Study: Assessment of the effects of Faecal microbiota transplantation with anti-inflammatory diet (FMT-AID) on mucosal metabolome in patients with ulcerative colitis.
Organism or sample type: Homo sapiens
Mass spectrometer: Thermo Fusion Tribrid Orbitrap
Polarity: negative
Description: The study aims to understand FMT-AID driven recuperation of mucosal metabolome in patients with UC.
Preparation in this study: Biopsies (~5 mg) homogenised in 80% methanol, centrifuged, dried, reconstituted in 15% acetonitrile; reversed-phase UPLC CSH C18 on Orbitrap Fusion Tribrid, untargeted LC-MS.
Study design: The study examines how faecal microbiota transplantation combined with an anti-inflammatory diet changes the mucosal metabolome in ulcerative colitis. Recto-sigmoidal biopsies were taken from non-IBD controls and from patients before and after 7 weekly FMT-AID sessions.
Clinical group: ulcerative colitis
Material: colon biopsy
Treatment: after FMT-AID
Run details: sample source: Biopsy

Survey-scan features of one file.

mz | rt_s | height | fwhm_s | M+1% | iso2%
341.2334 | 608 | 2.5e4 | 21 | - | -
171.1026 | 608 | 2.2e4 | 89 | - | -
157.0869 | 608 | 2.1e4 | 64 | - | -
283.1375 | 608 | 1.8e4 | 137 | - | -
483.3329 | 608 | 1.8e4 | 7 | - | -
255.1967 | 608 | 1.7e4 | 37 | - | -
195.1391 | 608 | 1.6e4 | 25 | - | -
68.9955 | 608 | 1.4e4 | 144 | - | -
168.0302 | 608 | 9.1e3 | 11 | - | -
438.2707 | 608 | 8.9e3 | 20 | - | -
267.1967 | 610 | 8.1e4 | 9 | - | -
389.2370 | 610 | 6.2e4 | 14 | - | -
448.3070 | 610 | 5.0e4 | 9 | - | -
645.3397 | 610 | 4.8e4 | 9 | - | -
257.2124 | 610 | 4.3e4 | 12 | - | -
173.5395 | 610 | 3.4e4 | 14 | - | -
349.2383 | 610 | 3.4e4 | 7 | - | -
129.9362 | 610 | 2.9e4 | 71 | - | -
407.2803 | 610 | 2.6e4 | 7 | - | -
297.2072 | 610 | 1.8e4 | 23 | - | -
441.2527 | 610 | 1.7e4 | 71 | - | -
155.0016 | 610 | 1.7e4 | 141 | - | -
307.1916 | 610 | 1.3e4 | 11 | - | -
301.2386 | 610 | 1.2e4 | 12 | - | -
297.1630 | 610 | 1.2e4 | 32 | - | -
339.2121 | 610 | 1.0e4 | 12 | - | -
511.2739 | 610 | 9.4e3 | 21 | - | -
402.3590 | 612 | 8.2e4 | 9 | - | -
377.2101 | 612 | 2.3e4 | 12 | - | -
415.2702 | 612 | 2.1e4 | 9 | - | -
414.3228 | 612 | 1.8e4 | 9 | - | -
380.1596 | 612 | 1.6e4 | 73 | - | -
199.0976 | 612 | 1.2e4 | 69 | - | -
533.2885 | 612 | 1.2e4 | 30 | - | -
123.0086 | 612 | 1.0e4 | 37 | - | -
299.1489 | 614 | 7.5e4 | 142 | - | -
597.3050 | 614 | 7.1e4 | 66 | - | -
315.1966 | 614 | 6.6e4 | 9 | - | -
804.5775 | 614 | 6.0e4 | 50 | - | -
371.1995 | 614 | 3.6e4 | 7 | - | -
397.2267 | 614 | 2.7e4 | 94 | - | -
341.1796 | 614 | 2.4e4 | 94 | - | -
392.2290 | 614 | 2.4e4 | 133 | - | -
555.2731 | 614 | 1.7e4 | 128 | - | -
584.5272 | 614 | 1.7e4 | 32 | - | -
531.2731 | 614 | 1.7e4 | 126 | - | -
470.2301 | 614 | 1.5e4 | 101 | - | -
148.9389 | 614 | 1.3e4 | 164 | - | -
379.2688 | 614 | 1.2e4 | 21 | - | -
186.1135 | 614 | 1.1e4 | 37 | - | -
355.2490 | 614 | 9.6e3 | 16 | - | -
293.1795 | 615 | 1.0e5 | 128 | - | -
600.3239 | 615 | 7.2e4 | 66 | - | -
377.2731 | 615 | 4.4e4 | 68 | - | -
832.6084 | 615 | 2.0e4 | 64 | - | -
207.1027 | 615 | 1.7e4 | 41 | - | -
394.1753 | 615 | 1.5e4 | 59 | - | -
356.9793 | 615 | 1.3e4 | 18 | - | -
566.3469 | 615 | 1.3e4 | 21 | - | -
572.4820 | 615 | 9.5e3 | 20 | - | -
780.5677 | 615 | 7.9e3 | 16 | - | -
380.2209 | 617 | 8.2e4 | 7 | - | -
477.2496 | 617 | 4.6e4 | 11 | - | -
369.2284 | 617 | 1.6e4 | 12 | - | -
339.2539 | 617 | 1.5e4 | 27 | - | -
232.9319 | 617 | 1.4e4 | 64 | - | -
416.2807 | 617 | 1.3e4 | 68 | - | -
266.1477 | 617 | 1.2e4 | 108 | - | -
101.9413 | 617 | 1.1e4 | 41 | - | -
154.9741 | 617 | 1.0e4 | 16 | - | -
371.1901 | 617 | 9.0e3 | 53 | - | -
509.2883 | 619 | 8.4e4 | 128 | - | -
305.2124 | 619 | 7.5e4 | 9 | - | -
383.2229 | 619 | 5.8e4 | 7 | - | -
241.1810 | 619 | 5.5e4 | 11 | - | -
582.5107 | 619 | 4.9e4 | 34 | 42 | -
165.0408 | 619 | 4.4e4 | 7 | - | -
173.9261 | 619 | 4.1e4 | 68 | - | -
385.1996 | 619 | 3.2e4 | 7 | - | -
409.2362 | 619 | 2.5e4 | 93 | - | -
401.2698 | 619 | 2.4e4 | 7 | - | -
311.1601 | 619 | 2.3e4 | 12 | - | -
325.1749 | 619 | 2.2e4 | 11 | - | -
130.9288 | 619 | 1.5e4 | 39 | - | -
497.3486 | 619 | 1.3e4 | 7 | - | -
855.5967 | 619 | 1.2e4 | 50 | - | -
520.2681 | 619 | 9.3e3 | 18 | - | -
227.1290 | 619 | 8.8e3 | 14 | - | -
238.0775 | 619 | 8.8e3 | 18 | - | -
826.5613 | 621 | 1.0e5 | 73 | - | -
828.5774 | 621 | 9.7e4 | 77 | 52 | -
778.5610 | 621 | 8.7e4 | 96 | - | -
285.2073 | 621 | 7.4e4 | 14 | - | -
852.5772 | 621 | 5.5e4 | 61 | 59 | -
437.2676 | 621 | 4.0e4 | 135 | 25 | -
325.1728 | 621 | 2.1e4 | 52 | - | -
91.0136 | 621 | 1.9e4 | 14 | - | -
187.9418 | 621 | 1.8e4 | 85 | - | -
580.4950 | 621 | 1.8e4 | 34 | - | -
557.3350 | 621 | 1.5e4 | 80 | - | -
610.5420 | 621 | 1.5e4 | 69 | - | -
714.5085 | 621 | 1.5e4 | 75 | - | -
885.5508 | 621 | 1.3e4 | 114 | - | -
421.2722 | 621 | 1.3e4 | 114 | - | -
810.5662 | 621 | 1.2e4 | 48 | - | -
383.3532 | 621 | 1.1e4 | 16 | - | -
774.5278 | 621 | 9.8e3 | 20 | - | -
503.2973 | 621 | 9.5e3 | 9 | - | -
395.2629 | 621 | 8.7e3 | 9 | - | -
315.1275 | 621 | 8.7e3 | 11 | - | -
415.3179 | 622 | 5.0e4 | 7 | - | -
389.2100 | 622 | 1.5e4 | 133 | - | -
337.1332 | 622 | 1.4e4 | 11 | - | -
515.3050 | 622 | 1.1e4 | 20 | - | -
838.5977 | 622 | 1.0e4 | 14 | - | -
589.3496 | 624 | 5.3e4 | 7 | - | -
339.2147 | 624 | 2.4e4 | 9 | - | -
249.1532 | 624 | 2.0e4 | 64 | - | -
506.3255 | 624 | 1.8e4 | 20 | - | -
397.1906 | 624 | 1.4e4 | 11 | - | -
331.2046 | 626 | 7.0e4 | 7 | - | -
376.1555 | 626 | 6.7e4 | 7 | - | -
319.2388 | 628 | 6.2e4 | 9 | - | -
319.2909 | 628 | 4.4e4 | 9 | - | -
295.1375 | 628 | 1.2e4 | 125 | - | -
229.1810 | 630 | 5.3e4 | 23 | - | -
419.1531 | 630 | 2.6e4 | 7 | - | -
311.1788 | 630 | 2.5e4 | 21 | - | -
306.1174 | 630 | 2.5e4 | 7 | - | -
449.1859 | 630 | 2.0e4 | 7 | - | -
263.1656 | 630 | 1.1e4 | 23 | - | -
323.2231 | 630 | 8.5e3 | 16 | - | -
311.2229 | 631 | 6.0e4 | 11 | - | -
536.2994 | 631 | 2.8e4 | 16 | - | -
411.2154 | 631 | 2.2e4 | 14 | - | -
378.2418 | 631 | 1.9e4 | 12 | - | -
307.1590 | 631 | 1.1e4 | 14 | - | -
243.1967 | 633 | 7.2e4 | 9 | - | -
743.4131 | 633 | 3.0e4 | 7 | - | -
283.2281 | 633 | 2.1e4 | 12 | - | -
448.2471 | 633 | 2.0e4 | 11 | - | -
481.3537 | 633 | 1.6e4 | 14 | - | -
358.1451 | 635 | 3.4e4 | 7 | - | -
586.3159 | 635 | 3.2e4 | 11 | - | -
407.2570 | 635 | 3.2e4 | 16 | - | -
299.2229 | 635 | 2.8e4 | 9 | - | -
511.3038 | 635 | 2.4e4 | 100 | - | -
315.1968 | 635 | 1.9e4 | 7 | - | -
311.2297 | 635 | 1.7e4 | 87 | - | -
165.0192 | 635 | 1.1e4 | 60 | - | -
645.3280 | 635 | 1.1e4 | 14 | - | -
135.0297 | 635 | 9.9e3 | 48 | - | -
348.1705 | 637 | 4.9e4 | 7 | - | -
653.3449 | 637 | 4.1e4 | 7 | - | -
409.2723 | 637 | 2.4e4 | 12 | - | -
127.0148 | 637 | 1.0e4 | 48 | - | -
112.9877 | 637 | 8.2e3 | 12 | - | -
159.1025 | 637 | 8.0e3 | 11 | - | -
391.2857 | 638 | 1.1e5 | 9 | - | -
360.1607 | 638 | 7.3e4 | 7 | - | -
301.1663 | 638 | 6.4e4 | 7 | - | -
827.5648 | 638 | 5.4e4 | 71 | - | -
285.2437 | 638 | 5.4e4 | 11 | - | -
389.2310 | 638 | 4.3e4 | 5 | - | -
353.2157 | 638 | 2.6e4 | 53 | - | -
325.1952 | 638 | 2.3e4 | 59 | - | -
413.2311 | 638 | 2.0e4 | 7 | - | -
503.2652 | 638 | 1.9e4 | 18 | - | -
185.1183 | 638 | 1.3e4 | 94 | - | -
297.1630 | 638 | 1.1e4 | 25 | - | -
168.0302 | 638 | 9.6e3 | 44 | - | -
310.1781 | 640 | 1.2e4 | 126 | - | -
315.2544 | 640 | 1.0e4 | 7 | - | -
333.2447 | 640 | 9.7e3 | 48 | - | -
794.5710 | 640 | 8.9e3 | 23 | - | -
606.3028 | 642 | 4.3e4 | 14 | - | -
325.1731 | 642 | 2.4e4 | 28 | - | -
528.2865 | 642 | 2.2e4 | 7 | - | -
325.2383 | 642 | 1.6e4 | 20 | - | -
162.0196 | 642 | 9.1e3 | 41 | - | -
353.1795 | 642 | 7.9e3 | 28 | - | -
518.2501 | 644 | 2.1e4 | 7 | - | -
243.1967 | 646 | 1.0e5 | 9 | - | -
568.2659 | 646 | 5.6e4 | 20 | - | -
284.2234 | 646 | 3.3e4 | 7 | - | -
377.2465 | 646 | 2.8e4 | 123 | - | -
311.1798 | 646 | 2.5e4 | 28 | - | -
510.2920 | 646 | 2.3e4 | 132 | - | -
333.1844 | 646 | 1.9e4 | 11 | - | -
738.5087 | 646 | 1.8e4 | 82 | - | -
100.9352 | 646 | 1.3e4 | 52 | - | -
339.1637 | 646 | 9.8e3 | 20 | - | -
773.5352 | 646 | 7.6e3 | 11 | - | -
317.2123 | 647 | 7.8e4 | 7 | - | -
803.5648 | 647 | 5.5e4 | 73 | - | -
239.0598 | 647 | 2.5e4 | 7 | - | -
173.0819 | 647 | 1.4e4 | 128 | - | -
566.3475 | 647 | 1.3e4 | 14 | - | -
452.2868 | 647 | 1.3e4 | 61 | - | -
186.1135 | 647 | 9.9e3 | 68 | - | -
